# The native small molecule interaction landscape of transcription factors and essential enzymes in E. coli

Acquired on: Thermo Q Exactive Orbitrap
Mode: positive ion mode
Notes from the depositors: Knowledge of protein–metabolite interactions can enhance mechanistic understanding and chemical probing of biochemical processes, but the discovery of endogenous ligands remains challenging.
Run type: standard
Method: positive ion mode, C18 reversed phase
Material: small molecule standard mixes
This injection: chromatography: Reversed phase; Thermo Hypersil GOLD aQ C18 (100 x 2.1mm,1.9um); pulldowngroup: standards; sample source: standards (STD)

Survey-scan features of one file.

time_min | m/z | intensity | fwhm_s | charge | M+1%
7.00 | 397.311 | 1.5e5 | 9 | - | -
7.00 | 383.294 | 1.0e5 | 8 | - | -
7.00 | 361.328 | 8.0e4 | 5 | - | -
7.00 | 499.306 | 7.0e4 | 4 | - | -
7.00 | 658.293 | 5.3e4 | 11 | - | -
7.00 | 193.131 | 4.9e4 | 13 | - | -
7.00 | 459.418 | 4.4e4 | 6 | - | -
7.00 | 269.174 | 3.6e4 | 6 | - | -
7.02 | 806.508 | 1.7e5 | 5 | 1 | 55
7.02 | 623.387 | 9.7e4 | 4 | - | -
7.02 | 253.253 | 5.1e4 | 155 | - | -
7.02 | 269.284 | 4.8e4 | 33 | - | -
7.02 | 467.373 | 4.8e4 | 4 | - | -
7.04 | 626.215 | 1.6e5 | 5 | 1 | 57
7.04 | 387.347 | 9.7e4 | 6 | - | -
7.04 | 507.478 | 6.3e4 | 12 | - | -
7.04 | 420.340 | 5.3e4 | 25 | - | -
7.04 | 180.102 | 3.4e4 | 42 | - | -
7.06 | 497.149 | 1.1e5 | 12 | - | -
7.06 | 553.531 | 4.9e4 | 8 | - | -
7.06 | 223.133 | 4.3e4 | 22 | - | -
7.06 | 223.206 | 4.0e4 | 34 | - | -
7.06 | 247.241 | 3.9e4 | 4 | - | -
7.06 | 335.219 | 3.5e4 | 26 | - | -
7.07 | 247.169 | 3.8e4 | 30 | - | -
7.09 | 555.307 | 1.8e5 | 6 | 1 | 36
7.09 | 309.105 | 1.4e5 | 5 | - | -
7.09 | 550.382 | 1.2e5 | 6 | - | -
7.09 | 533.455 | 4.9e4 | 13 | - | -
7.11 | 787.599 | 1.1e5 | 5 | 1 | 49
7.11 | 535.346 | 9.4e4 | 5 | - | -
7.11 | 577.217 | 9.2e4 | 5 | - | -
7.11 | 281.266 | 4.4e4 | 10 | - | -
7.11 | 311.147 | 4.0e4 | 10 | - | -
7.12 | 427.360 | 1.3e5 | 52 | - | -
7.12 | 438.324 | 5.1e4 | 4 | - | -
7.12 | 411.308 | 4.0e4 | 33 | - | -
7.12 | 531.387 | 3.7e4 | 21 | - | -
7.12 | 155.107 | 3.7e4 | 28 | - | -
7.12 | 265.105 | 3.4e4 | 8 | - | -
7.14 | 419.337 | 2.0e5 | 38 | - | -
7.14 | 293.245 | 1.4e5 | 8 | - | -
7.14 | 327.337 | 9.0e4 | 30 | - | -
7.14 | 433.352 | 8.6e4 | 38 | - | -
7.14 | 657.603 | 8.1e4 | 29 | - | -
7.14 | 573.498 | 7.4e4 | 15 | - | -
7.14 | 284.331 | 6.7e4 | 62 | - | -
7.14 | 367.338 | 6.4e4 | 51 | - | -
7.14 | 193.131 | 5.8e4 | 7 | - | -
7.14 | 365.340 | 5.1e4 | 41 | - | -
7.14 | 442.407 | 5.0e4 | 36 | - | -
7.14 | 636.533 | 4.5e4 | 19 | - | -
7.14 | 655.623 | 4.4e4 | 11 | - | -
7.14 | 425.324 | 4.3e4 | 34 | - | -
7.14 | 309.241 | 4.0e4 | 14 | - | -
7.14 | 325.272 | 3.6e4 | 7 | - | -
7.16 | 327.253 | 1.7e5 | 5 | - | -
7.16 | 493.350 | 1.5e5 | 5 | - | -
7.16 | 366.373 | 1.0e5 | 5 | - | -
7.16 | 671.619 | 7.1e4 | 34 | 1 | 55
7.16 | 401.327 | 5.3e4 | 36 | - | -
7.16 | 219.138 | 3.9e4 | 7 | - | -
7.16 | 379.356 | 3.6e4 | 5 | - | -
7.16 | 309.278 | 3.6e4 | 15 | - | -
7.16 | 325.310 | 3.4e4 | 11 | - | -
7.18 | 389.326 | 4.7e4 | 33 | - | -
7.18 | 177.127 | 3.6e4 | 29 | - | -
7.19 | 695.443 | 1.0e5 | 5 | - | -
7.19 | 241.252 | 4.1e4 | 10 | - | -
7.19 | 628.499 | 4.0e4 | 16 | - | -
7.19 | 299.110 | 3.9e4 | 17 | - | -
7.21 | 351.306 | 1.3e5 | 43 | - | -
7.21 | 475.425 | 5.0e4 | 6 | - | -
7.21 | 644.495 | 4.0e4 | 12 | - | -
7.21 | 428.365 | 4.0e4 | 6 | - | -
7.23 | 609.292 | 1.5e5 | 7 | - | -
7.23 | 443.298 | 6.5e4 | 45 | - | -
7.23 | 389.268 | 5.0e4 | 48 | - | -
7.23 | 267.232 | 4.5e4 | 64 | - | -
7.23 | 407.314 | 4.2e4 | 9 | - | -
7.23 | 394.353 | 3.9e4 | 8 | - | -
7.23 | 393.371 | 3.9e4 | 19 | - | -
7.24 | 737.547 | 5.6e4 | 12 | - | -
7.24 | 433.331 | 4.6e4 | 8 | - | -
7.26 | 405.304 | 7.9e4 | 7 | - | -
7.26 | 701.431 | 7.8e4 | 4 | - | -
7.26 | 233.154 | 4.7e4 | 25 | - | -
7.26 | 192.972 | 3.4e4 | 8 | - | -
7.28 | 429.373 | 6.8e4 | 7 | - | -
7.28 | 696.475 | 6.3e4 | 5 | - | -
7.28 | 427.285 | 5.7e4 | 5 | - | -
7.28 | 497.424 | 3.4e4 | 9 | - | -
7.30 | 700.234 | 9.1e4 | 4 | - | -
7.30 | 327.308 | 7.0e4 | 71 | - | -
7.30 | 215.089 | 4.4e4 | 28 | - | -
7.30 | 439.381 | 4.4e4 | 31 | - | -
7.30 | 163.075 | 4.3e4 | 21 | - | -
7.31 | 647.423 | 1.8e5 | 6 | 1 | 48
7.31 | 627.286 | 9.8e4 | 7 | - | -
7.31 | 561.486 | 7.4e4 | 13 | - | -
7.31 | 693.524 | 6.2e4 | 27 | - | -
7.31 | 513.233 | 5.4e4 | 39 | - | -
7.31 | 281.284 | 3.4e4 | 6 | - | -
7.31 | 367.283 | 3.3e4 | 7 | - | -
7.33 | 330.336 | 5.2e4 | 15 | - | -
7.33 | 547.490 | 4.9e4 | 25 | - | -
7.33 | 197.118 | 4.2e4 | 42 | - | -
7.33 | 169.122 | 4.1e4 | 24 | - | -
7.33 | 367.357 | 3.7e4 | 5 | - | -
7.35 | 642.630 | 1.1e5 | 85 | - | -
7.35 | 310.300 | 9.3e4 | 63 | - | -
7.35 | 670.466 | 7.1e4 | 4 | - | -
7.35 | 653.547 | 6.7e4 | 9 | - | -
7.35 | 624.642 | 6.5e4 | 19 | - | -
7.35 | 379.282 | 5.9e4 | 26 | - | -
7.35 | 667.690 | 5.5e4 | 13 | - | -
7.35 | 205.970 | 4.6e4 | 120 | - | -
7.35 | 177.055 | 4.2e4 | 8 | - | -
7.36 | 269.284 | 5.8e4 | 35 | - | -
7.36 | 193.159 | 4.4e4 | 65 | - | -
7.36 | 218.868 | 3.8e4 | 6 | - | -
7.38 | 605.300 | 1.4e5 | 10 | 1 | 39
7.38 | 649.402 | 1.3e5 | 8 | 1 | 41
7.38 | 903.904 | 8.5e4 | 23 | 1 | 66
7.38 | 383.370 | 5.9e4 | 57 | - | -
7.38 | 316.312 | 5.7e4 | 12 | - | -
7.40 | 239.095 | 1.7e5 | 6 | - | -
7.40 | 295.103 | 1.5e5 | 6 | - | -
7.40 | 309.326 | 1.1e5 | 18 | - | -
7.40 | 225.043 | 9.6e4 | 8 | - | -
7.40 | 281.051 | 8.6e4 | 8 | - | -
7.40 | 660.533 | 8.2e4 | 95 | 1 | 61
7.40 | 158.964 | 7.8e4 | 23 | - | -
7.40 | 343.172 | 5.8e4 | 17 | - | -
7.40 | 241.038 | 5.1e4 | 4 | - | -
7.40 | 591.584 | 4.4e4 | 14 | - | -
7.40 | 163.148 | 4.0e4 | 32 | - | -
7.41 | 479.482 | 1.9e5 | 11 | - | -
7.41 | 666.687 | 1.0e5 | 19 | - | -
7.41 | 335.219 | 4.7e4 | 21 | - | -
7.41 | 311.220 | 4.1e4 | 11 | - | -
7.41 | 155.107 | 3.9e4 | 51 | - | -
7.43 | 942.582 | 1.1e5 | 5 | - | -
7.43 | 549.523 | 5.5e4 | 10 | - | -
7.43 | 439.340 | 5.2e4 | 50 | - | -
7.43 | 287.276 | 4.8e4 | 19 | - | -
7.43 | 575.502 | 4.8e4 | 10 | - | -
7.45 | 680.513 | 1.8e5 | 119 | - | -
7.45 | 546.488 | 1.5e5 | 41 | - | -
7.45 | 469.330 | 1.1e5 | 7 | - | -
7.45 | 183.138 | 5.0e4 | 49 | - | -
7.45 | 305.303 | 4.6e4 | 26 | - | -
7.45 | 501.463 | 4.6e4 | 4 | - | -
7.45 | 498.902 | 4.6e4 | 13 | - | -
7.45 | 335.183 | 4.5e4 | 26 | - | -
7.45 | 245.078 | 4.0e4 | 8 | - | -
7.47 | 603.507 | 8.4e4 | 11 | - | -
7.47 | 692.523 | 5.8e4 | 55 | - | -
7.47 | 389.326 | 5.0e4 | 52 | - | -
7.47 | 279.120 | 4.2e4 | 46 | - | -
7.47 | 273.110 | 3.5e4 | 10 | - | -
7.47 | 337.272 | 3.5e4 | 17 | - | -
7.47 | 191.179 | 3.5e4 | 6 | - | -
7.48 | 413.363 | 1.1e5 | 94 | - | -
7.48 | 301.292 | 9.8e4 | 91 | - | -
7.48 | 323.146 | 4.3e4 | 34 | - | -
7.48 | 257.247 | 3.9e4 | 13 | - | -
7.48 | 667.660 | 3.8e4 | 8 | - | -
7.50 | 753.428 | 8.0e4 | 20 | - | -
7.50 | 425.362 | 5.9e4 | 14 | - | -
7.50 | 245.099 | 4.5e4 | 50 | - | -
7.50 | 291.194 | 4.3e4 | 30 | - | -
7.50 | 607.564 | 4.1e4 | 9 | - | -
7.52 | 696.270 | 8.6e4 | 5 | - | -
7.52 | 167.034 | 3.8e4 | 6 | - | -
7.52 | 335.126 | 3.7e4 | 7 | - | -
7.54 | 675.292 | 4.3e4 | 8 | - | -
7.55 | 424.379 | 7.9e4 | 4 | - | -
7.55 | 368.388 | 7.0e4 | 5 | - | -
7.55 | 398.353 | 6.7e4 | 71 | - | -
7.55 | 281.211 | 3.9e4 | 8 | - | -
7.55 | 192.972 | 3.8e4 | 16 | - | -
7.59 | 484.472 | 1.0e5 | 15 | - | -
7.59 | 335.183 | 4.3e4 | 10 | - | -
7.59 | 281.266 | 4.1e4 | 14 | - | -
7.59 | 283.226 | 3.8e4 | 9 | - | -
7.60 | 247.169 | 4.2e4 | 21 | - | -
7.62 | 321.277 | 1.0e5 | 14 | - | -
7.62 | 531.408 | 9.7e4 | 5 | - | -
7.62 | 431.373 | 6.0e4 | 62 | - | -
7.62 | 318.241 | 4.3e4 | 12 | - | -
7.64 | 277.141 | 3.9e4 | 29 | - | -
7.66 | 609.600 | 1.7e5 | 7 | 1 | 39
7.66 | 511.315 | 1.6e5 | 20 | - | -
7.66 | 586.438 | 1.3e5 | 5 | - | -
7.66 | 601.529 | 8.3e4 | 19 | - | -
7.66 | 381.188 | 4.7e4 | 28 | - | -
7.66 | 299.258 | 4.3e4 | 36 | - | -
7.66 | 221.190 | 4.3e4 | 11 | - | -
7.66 | 285.131 | 4.2e4 | 31 | - | -
